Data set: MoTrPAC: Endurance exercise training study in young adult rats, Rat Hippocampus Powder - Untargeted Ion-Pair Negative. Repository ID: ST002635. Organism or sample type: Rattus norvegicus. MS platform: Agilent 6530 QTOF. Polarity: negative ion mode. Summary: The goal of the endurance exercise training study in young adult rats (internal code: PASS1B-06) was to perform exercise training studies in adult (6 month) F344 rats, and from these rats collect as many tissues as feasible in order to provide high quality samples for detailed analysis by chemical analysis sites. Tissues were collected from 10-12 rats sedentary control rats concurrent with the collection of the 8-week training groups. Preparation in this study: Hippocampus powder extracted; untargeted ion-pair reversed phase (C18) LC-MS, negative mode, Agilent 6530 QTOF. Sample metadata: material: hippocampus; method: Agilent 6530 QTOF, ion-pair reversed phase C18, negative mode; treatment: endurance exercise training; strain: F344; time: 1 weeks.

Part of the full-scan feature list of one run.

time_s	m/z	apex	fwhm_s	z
60	806.994	5.8e3	5	-
60	620.992	5.7e3	4	-
60	702.995	5.5e3	7	-
60	523.018	5.5e3	3	-
61	463.010	1.7e4	4	1
61	1040.917	1.6e4	4	1
61	740.965	1.2e4	4	-
61	838.942	1.1e4	5	-
61	1024.938	1.0e4	9	-
61	59.015	7.3e3	4	-
61	480.984	5.8e3	4	-
63	1122.915	9.3e3	10	-
64	1034.959	5.9e3	6	-
64	480.014	5.0e3	6	-
65	494.988	6.9e3	6	1
66	1105.881	8.5e3	7	-
67	614.965	1.3e5	8	1
67	712.948	1.2e5	8	1
67	696.973	1.2e5	11	1
67	794.956	1.2e5	8	1
67	141.026	1.1e5	8	1
67	810.931	9.4e4	8	1
67	598.990	9.4e4	8	1
67	892.939	8.8e4	8	1
67	778.981	8.5e4	8	1
67	630.940	8.1e4	8	1
67	876.964	7.3e4	8	1
67	516.982	7.1e4	8	1
67	974.947	6.8e4	8	1
67	419.000	6.7e4	8	1
67	680.998	6.7e4	11	1
67	990.922	6.5e4	8	1
67	728.923	6.4e4	8	1
67	434.974	6.2e4	8	1
67	908.914	6.1e4	8	1
67	532.957	5.7e4	8	1
67	1072.930	5.1e4	8	1
67	958.972	4.7e4	8	1
67	826.906	4.7e4	8	1
67	583.015	4.4e4	8	1
67	1088.905	4.4e4	8	1
67	321.017	4.4e4	8	1
67	336.992	4.3e4	8	1
67	860.989	4.2e4	11	1
67	1056.954	4.0e4	8	1
67	1006.897	4.0e4	8	1
67	763.006	3.9e4	8	1
67	1170.913	3.8e4	8	1
67	403.024	3.4e4	8	-
67	1154.936	3.3e4	8	1
67	924.889	2.6e4	8	1
67	1186.889	2.5e4	8	1
67	1040.979	2.3e4	8	1
67	1104.880	2.3e4	8	1
67	1138.961	2.1e4	8	1
67	942.995	2.1e4	11	-
67	450.949	2.1e4	8	1
67	239.009	2.1e4	8	1
67	305.042	2.0e4	8	1
67	352.967	1.7e4	8	-
67	223.034	1.7e4	8	-
67	744.898	1.4e4	8	-
67	1022.872	1.4e4	8	1
67	59.018	1.2e4	9	-
67	1122.983	1.1e4	8	1
67	814.931	1.0e4	8	1
67	896.938	9.9e3	8	1
67	842.881	9.8e3	8	-
67	912.914	8.6e3	8	1
67	746.897	8.6e3	7	-
67	1120.856	8.3e3	6	-
67	1114.934	8.2e3	5	1
67	1173.917	8.1e3	7	1
67	716.947	7.8e3	8	-
67	830.904	7.7e3	5	-
67	1179.904	7.0e3	4	-
67	700.972	6.8e3	6	-
67	1081.919	6.7e3	6	1
67	1113.936	6.6e3	6	-
67	1105.941	6.4e3	6	-
67	618.965	6.3e3	8	-
67	1157.941	6.0e3	8	1
67	634.940	6.0e3	8	-
67	844.881	6.0e3	8	-
67	1122.854	5.9e3	5	-
67	1108.882	5.9e3	6	1
67	1121.917	5.8e3	5	2
67	1178.907	5.7e3	5	-
67	1162.928	5.6e3	8	2
67	1064.944	5.6e3	6	1
67	254.984	5.3e3	8	-
67	1195.929	5.2e3	4	1
67	354.966	5.2e3	6	-
67	940.865	5.1e3	5	-
67	1146.938	5.1e3	5	1
67	1016.949	5.0e3	8	-
68	501.007	4.6e4	8	1
68	157.001	4.2e4	8	-
68	646.916	2.4e4	8	1
68	548.932	2.0e4	8	1
74	145.062	4.7e4	4	1
74	402.165	2.1e4	5	1
74	214.049	1.3e4	4	-
74	471.151	7.1e3	3	-
74	659.269	6.0e3	4	-
74	667.231	5.2e3	3	-
75	381.110	5.6e4	5	1
75	756.153	3.9e4	4	-
75	714.107	1.1e4	3	-
75	721.179	1.1e4	3	-
75	846.194	1.1e4	3	-
75	971.208	1.0e4	4	-
75	410.127	5.8e3	4	-
75	792.245	5.0e3	4	-
76	499.052	4.3e4	4	1
76	631.139	3.8e4	4	-
76	874.096	3.6e4	4	-
76	749.081	3.5e4	4	-
76	881.167	3.4e4	4	-
76	624.066	2.8e4	4	-
76	506.123	2.0e4	5	-
76	839.122	1.6e4	3	-
76	589.092	1.3e4	4	-
76	1132.195	1.1e4	3	-
76	751.079	1.1e4	3	-
76	374.037	5.7e3	5	-
77	249.022	8.8e4	6	1
77	630.120	4.4e4	4	-
77	505.106	3.9e4	5	-
77	755.135	2.7e4	3	-
77	637.191	2.2e4	4	-
77	761.189	1.9e4	3	-
77	762.207	1.8e4	4	-
77	79.958	8.5e3	8	-
77	720.161	7.9e3	4	-
77	1149.353	6.4e3	3	-
77	1142.286	5.9e3	3	-
78	124.008	8.5e4	9	1
78	636.175	4.1e4	4	-
78	511.162	3.2e4	5	1
78	892.259	2.1e4	4	1
78	898.314	2.0e4	5	1
78	380.091	1.3e4	5	-
78	643.247	1.3e4	5	1
78	767.244	1.3e4	3	-
78	768.261	1.1e4	4	-
78	1154.398	1.0e4	3	1
78	339.064	5.8e3	6	-
78	1024.341	5.3e3	3	-
79	386.147	3.0e4	5	-
79	773.301	2.6e4	5	1
79	904.370	1.9e4	5	-
79	905.384	1.6e4	5	1
79	1160.453	1.6e4	4	1
79	255.077	1.3e4	5	-
79	1166.509	1.3e4	5	1
79	387.164	1.2e4	6	-
79	642.230	1.0e4	4	-
79	1035.439	8.6e3	5	1
79	1029.385	6.2e3	4	1
79	518.226	5.3e3	5	-
80	779.356	1.4e5	5	1
80	1172.564	6.2e4	4	1
80	648.286	4.1e4	5	1
80	1178.619	2.9e4	4	1
80	654.341	2.5e4	5	1
80	517.216	2.3e4	5	-
80	392.202	2.3e4	5	1
80	785.410	2.1e4	5	1
80	130.063	1.5e4	6	1
80	261.132	1.4e4	5	-
80	523.272	1.3e4	5	1
80	910.425	1.3e4	4	1
80	916.480	8.5e3	4	-
80	1041.494	6.1e3	4	1
81	88.041	1.3e4	5	-
81	851.402	1.3e4	4	1
81	857.457	7.2e3	4	-
82	595.317	8.8e3	5	1
84	585.217	1.1e4	3	-
84	313.129	5.2e3	5	-
85	323.078	1.1e4	11	1
85	595.166	9.4e3	4	-
85	778.233	7.1e3	4	1
85	726.236	5.7e3	4	-
85	78.960	5.2e3	18	-
86	281.031	2.3e4	13	1
86	464.097	2.0e4	11	1
86	605.116	1.9e4	13	1
86	140.012	1.4e4	15	1
86	736.185	1.3e4	4	1
86	877.204	7.1e3	5	-
86	919.252	5.7e3	5	1
87	647.163	5.8e3	11	1
89	788.182	7.8e3	12	1
89	1070.219	5.2e3	11	1
90	929.200	6.3e3	11	1
90	768.117	5.6e3	14	-
91	909.135	5.9e3	13	1
92	887.154	8.1e3	13	-
